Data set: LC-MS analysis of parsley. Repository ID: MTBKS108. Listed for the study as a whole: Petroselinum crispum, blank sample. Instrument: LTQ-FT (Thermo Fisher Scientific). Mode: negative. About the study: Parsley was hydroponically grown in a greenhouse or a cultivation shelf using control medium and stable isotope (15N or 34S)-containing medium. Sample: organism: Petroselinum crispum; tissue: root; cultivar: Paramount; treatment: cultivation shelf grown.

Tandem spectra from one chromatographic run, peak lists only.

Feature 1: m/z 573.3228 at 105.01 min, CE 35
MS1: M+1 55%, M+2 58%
- over 50%: 519.3372
- 15 to 50%: 519.2159, 560.3274, 562.0770
- up to 15%: 481.7841, 483.0760, 501.0167, 516.9777, 518.0923, 518.1890, 518.4648, 519.5929, 519.9661, 552.7739

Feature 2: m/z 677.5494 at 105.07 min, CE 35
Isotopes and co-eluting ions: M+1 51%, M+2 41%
- over 50%: 519.2181, 560.3248, 561.2001, 562.0814, 614.7523, 675.7568
- 15 to 50%: 480.4891, 483.7266, 518.8429, 520.3410, 552.7803, 560.7640, 614.1976, 674.4921

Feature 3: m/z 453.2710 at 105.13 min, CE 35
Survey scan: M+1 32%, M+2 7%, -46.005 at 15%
- over 50%: 407.2657, 408.2688
- up to 15%: 122.0157, 142.1005, 161.0240, 196.7963, 196.8026, 208.0413, 319.6615, 328.3102, 334.3580, 354.3404, 406.9855, 407.4859

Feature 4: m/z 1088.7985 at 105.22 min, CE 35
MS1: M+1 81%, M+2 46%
- over 50%: 519.2170, 561.1948, 562.0790, 614.7455, 675.7630, 843.1103, 959.6883, 962.2599
- 15 to 50%: 325.1670, 480.4962, 502.5241, 518.8456, 559.4529, 615.8021

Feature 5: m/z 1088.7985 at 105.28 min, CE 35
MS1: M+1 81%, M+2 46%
- over 50%: 519.2164, 562.0787, 562.9631, 690.9561, 959.6846, 962.2554
- 15 to 50%: 518.8447, 552.7679, 561.2021, 561.6349, 614.2204, 677.0333, 846.0880, 921.2654

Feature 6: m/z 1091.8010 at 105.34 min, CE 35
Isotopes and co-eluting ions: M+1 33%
- over 50%: 482.1048, 482.4300, 518.0933, 562.0798, 562.9635, 610.5679, 614.1555, 677.0314, 690.9286, 750.2155, 839.1841, 959.6909, 962.2512
- 15 to 50%: 325.1466

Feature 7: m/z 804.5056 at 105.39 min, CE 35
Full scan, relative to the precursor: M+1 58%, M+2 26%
- over 50%: 552.7701, 562.0773, 610.5710, 612.6543, 614.1887, 677.0335, 690.9613
- 15 to 50%: 481.1376, 483.0760, 518.4675, 518.8447, 560.3237, 750.2138, 751.7756

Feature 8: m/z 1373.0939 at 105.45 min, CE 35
- over 50%: 483.7267, 520.3400, 561.2007, 562.9592, 612.6522, 614.1979, 750.2146, 962.2560
- 15 to 50%: 517.7242, 518.8420, 562.0823, 673.2252, 921.3045, 1124.1704

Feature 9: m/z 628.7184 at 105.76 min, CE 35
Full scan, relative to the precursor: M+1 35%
- over 50%: 519.2166, 561.2019
- 15 to 50%: 389.8868, 483.7260, 501.4892, 517.5919, 518.0889, 518.4655, 519.5920, 549.0887, 559.9099, 560.3256, 614.1967, 615.7988

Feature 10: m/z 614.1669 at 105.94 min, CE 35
- over 50%: 481.1422, 516.9802, 519.2156, 560.3265, 560.7676, 561.2033, 562.0782, 612.6474, 614.1740
- 15 to 50%: 479.8522, 502.5083, 513.1196, 518.8409, 520.7145

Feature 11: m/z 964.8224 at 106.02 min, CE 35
- over 50%: 560.3292, 562.0771, 612.6539, 677.0288, 750.2159, 789.6343, 839.1753, 843.1148, 962.2613
- 15 to 50%: 518.8369, 519.2164, 610.5795, 615.8036, 690.9280

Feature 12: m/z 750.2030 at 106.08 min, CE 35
- over 50%: 479.8550, 483.7281, 516.9775, 519.2139, 559.4653, 561.2016, 562.0814, 612.6555, 673.2371, 677.0304, 747.1060
- 15 to 50%: 520.7297, 540.7070, 562.5106

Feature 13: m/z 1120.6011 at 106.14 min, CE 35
- over 50%: 562.0757, 562.9600, 612.6530, 673.2288, 675.7602, 677.0267, 748.6453, 750.2222, 967.4396
- 15 to 50%: 560.3281, 561.2029, 609.8647, 610.5720, 614.2103

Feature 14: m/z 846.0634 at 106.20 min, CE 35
- over 50%: 517.7228, 562.0803, 677.0283, 750.2198, 843.1116
- 15 to 50%: 479.8583, 518.8380, 559.4617, 561.2027, 609.2930, 615.8002, 700.9167, 789.6434, 839.1773

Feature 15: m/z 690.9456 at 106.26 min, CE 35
- over 50%: 516.9792, 517.7279, 560.3231, 562.0773
- 15 to 50%: 325.1607, 482.1044, 483.0769, 502.8380, 519.5929, 552.8572, 561.6392, 613.7009, 615.7946, 645.9962

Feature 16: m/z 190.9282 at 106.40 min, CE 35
- over 50%: 64.0868, 67.0047, 67.0074, 79.0129, 79.0190, 94.9668, 94.9745, 94.9818, 112.0429, 135.9619, 175.0541, 175.0619, 175.0855
- 15 to 50%: 59.9885

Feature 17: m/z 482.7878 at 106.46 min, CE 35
- over 50%: 161.0059, 161.0253, 178.0210, 178.1691, 245.9011, 245.9531, 267.9874, 268.0056, 282.6926, 288.7001, 387.8770, 388.0195, 466.3294, 466.4818

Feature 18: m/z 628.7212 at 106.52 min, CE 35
- over 50%: 325.1557, 483.0744, 516.9794, 518.8428, 560.3268, 562.0781, 614.1829
- 15 to 50%: 450.5035, 479.8518, 502.5168, 520.2179, 520.7180, 562.5229, 564.7256

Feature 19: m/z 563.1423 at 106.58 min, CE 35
- over 50%: 516.9766, 560.7601
- 15 to 50%: 316.8437, 325.1619, 344.8953, 480.8148, 481.7834, 483.0719, 517.0964, 517.4678, 518.8485, 519.5909, 561.1987, 561.6393

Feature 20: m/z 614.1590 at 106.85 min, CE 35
- over 50%: 519.2170, 560.3250, 561.2020
- 15 to 50%: 394.4869, 450.2220, 450.7917, 482.4271, 482.6953, 483.0768, 517.6535, 518.4702, 518.8414, 520.8511, 562.9578

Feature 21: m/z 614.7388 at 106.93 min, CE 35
- over 50%: 481.1354, 516.9788, 519.2172, 562.9595
- 15 to 50%: 325.1565, 482.4224, 491.9264, 518.0952, 518.4667, 518.8391, 520.7233, 561.1990, 562.5275, 563.8414

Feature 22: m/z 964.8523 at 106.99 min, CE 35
- over 50%: 481.1399, 519.2181, 562.9601, 563.8419, 690.9521, 962.2621, 964.8478
- 15 to 50%: 325.1614, 479.8519, 483.7264, 516.9740, 610.5724, 673.2272, 674.4935

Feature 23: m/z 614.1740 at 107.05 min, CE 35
- over 50%: 516.9772, 517.7221
- 15 to 50%: 415.2692, 516.7301, 517.3527, 517.5317, 518.8469, 519.1112, 560.3237, 560.7498, 561.2028, 562.9561, 563.5552, 563.8328
